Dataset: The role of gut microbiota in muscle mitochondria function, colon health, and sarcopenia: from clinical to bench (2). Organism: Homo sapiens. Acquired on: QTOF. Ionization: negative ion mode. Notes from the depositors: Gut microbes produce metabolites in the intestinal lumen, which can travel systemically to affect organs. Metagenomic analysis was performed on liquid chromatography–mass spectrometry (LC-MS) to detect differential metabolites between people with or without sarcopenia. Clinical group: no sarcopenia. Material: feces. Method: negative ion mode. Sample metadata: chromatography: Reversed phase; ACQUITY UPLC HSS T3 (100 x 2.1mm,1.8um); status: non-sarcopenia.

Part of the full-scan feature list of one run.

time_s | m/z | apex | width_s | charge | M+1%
119 | 208.931 | 3.4e2 | 4 | - | -
119 | 245.114 | 4.1e2 | 3 | - | -
119 | 149.918 | 3.5e2 | 3 | - | -
120 | 90.986 | 3.1e2 | 4 | - | -
120 | 186.883 | 2.9e2 | 9 | - | -
120 | 180.067 | 5.3e2 | 5 | - | -
120 | 358.078 | 3.9e2 | 9 | - | -
121 | 188.036 | 7.1e2 | 6 | - | -
121 | 229.156 | 6.3e2 | 4 | - | -
121 | 168.887 | 1.0e3 | 105 | - | -
121 | 225.088 | 4.8e2 | 3 | - | -
122 | 255.899 | 5.5e2 | 3 | - | -
122 | 158.082 | 3.9e2 | 2 | - | -
122 | 955.968 | 2.6e2 | 10 | - | -
122 | 269.060 | 4.2e2 | 2 | - | -
123 | 108.046 | 4.0e2 | 5 | - | -
123 | 291.876 | 3.5e2 | 3 | - | -
123 | 333.076 | 3.5e2 | 2 | - | -
123 | 306.990 | 6.3e2 | 2 | - | -
123 | 146.083 | 5.6e2 | 3 | - | -
123 | 342.968 | 5.1e2 | 2 | - | -
123 | 380.941 | 3.8e2 | 2 | - | -
125 | 514.892 | 2.5e2 | 6 | - | -
125 | 290.124 | 3.5e2 | 5 | - | -
126 | 161.082 | 5.7e2 | 8 | - | -
126 | 254.949 | 3.5e2 | 7 | - | -
126 | 186.883 | 3.2e2 | 8 | - | -
126 | 395.133 | 2.7e2 | 3 | - | -
126 | 167.882 | 2.7e2 | 3 | - | -
127 | 145.862 | 4.7e2 | 115 | - | -
127 | 1036.992 | 2.6e2 | 7 | - | -
128 | 167.909 | 2.9e2 | 7 | - | -
128 | 198.907 | 3.5e2 | 19 | - | -
128 | 135.046 | 3.1e2 | 5 | - | -
129 | 269.067 | 7.9e2 | 4 | - | -
129 | 243.897 | 7.2e2 | 31 | - | -
129 | 203.056 | 4.0e2 | 4 | - | -
129 | 252.087 | 3.4e2 | 2 | - | -
129 | 285.055 | 7.6e2 | 4 | - | -
129 | 316.152 | 4.6e2 | 3 | - | -
130 | 117.056 | 6.9e2 | 4 | - | -
130 | 514.891 | 2.6e2 | 3 | - | -
131 | 236.056 | 5.6e2 | 4 | - | -
131 | 314.125 | 4.9e2 | 3 | - | -
132 | 216.088 | 5.9e2 | 5 | - | -
132 | 173.013 | 2.3e2 | 3 | - | -
132 | 261.007 | 4.7e2 | 13 | - | -
132 | 180.831 | 3.7e2 | 12 | - | -
133 | 189.077 | 6.8e2 | 6 | - | -
133 | 181.839 | 4.6e2 | 53 | - | -
133 | 253.119 | 1.1e3 | 3 | - | -
133 | 187.861 | 7.1e2 | 124 | - | -
133 | 214.880 | 3.4e2 | 30 | - | -
133 | 290.033 | 2.7e2 | 7 | - | -
134 | 343.103 | 3.6e2 | 2 | - | -
134 | 187.061 | 5.2e2 | 4 | - | -
134 | 157.014 | 5.1e2 | 3 | - | -
134 | 384.934 | 4.7e2 | 93 | - | -
135 | 189.040 | 6.2e2 | 4 | - | -
135 | 141.057 | 3.6e2 | 2 | - | -
135 | 142.033 | 1.1e3 | 4 | - | -
135 | 186.023 | 7.3e2 | 4 | - | -
135 | 297.108 | 3.8e2 | 2 | - | -
136 | 176.036 | 5.1e2 | 3 | - | -
136 | 159.032 | 8.9e2 | 4 | - | -
136 | 117.035 | 6.8e2 | 3 | - | -
136 | 251.030 | 6.6e2 | 3 | - | -
136 | 364.870 | 5.1e2 | 2 | - | -
136 | 135.046 | 4.4e2 | 2 | - | -
136 | 393.892 | 3.3e2 | 25 | - | -
137 | 366.869 | 4.4e2 | 2 | - | -
137 | 119.037 | 3.2e2 | 7 | - | -
138 | 173.082 | 2.9e2 | 13 | - | -
138 | 124.041 | 8.7e2 | 3 | - | -
138 | 94.030 | 6.2e2 | 26 | - | -
138 | 154.014 | 3.4e2 | 4 | - | -
138 | 285.107 | 3.2e2 | 4 | - | -
139 | 210.077 | 4.5e2 | 3 | - | -
139 | 180.029 | 6.3e2 | 2 | - | -
139 | 186.856 | 3.8e2 | 4 | - | -
141 | 271.082 | 9.9e2 | 4 | - | -
141 | 124.891 | 3.9e2 | 13 | - | -
141 | 216.124 | 7.6e2 | 3 | - | -
141 | 303.181 | 7.4e2 | 4 | - | -
141 | 144.045 | 4.1e2 | 3 | - | -
141 | 207.107 | 3.5e2 | 2 | - | -
142 | 167.909 | 3.1e2 | 4 | - | -
142 | 146.025 | 4.8e2 | 4 | - | -
142 | 198.907 | 2.9e2 | 7 | - | -
143 | 115.040 | 3.6e2 | 10 | - | -
143 | 116.051 | 3.6e2 | 3 | - | -
143 | 234.077 | 3.1e2 | 2 | - | -
143 | 117.056 | 6.5e2 | 4 | - | -
144 | 269.915 | 1.1e3 | 4 | - | -
144 | 305.891 | 7.4e2 | 3 | - | -
144 | 153.019 | 4.8e2 | 5 | - | -
144 | 255.936 | 4.8e2 | 30 | - | -
144 | 81.035 | 4.4e2 | 2 | - | -
144 | 109.030 | 3.1e2 | 4 | - | -
145 | 307.889 | 7.9e2 | 2 | - | -
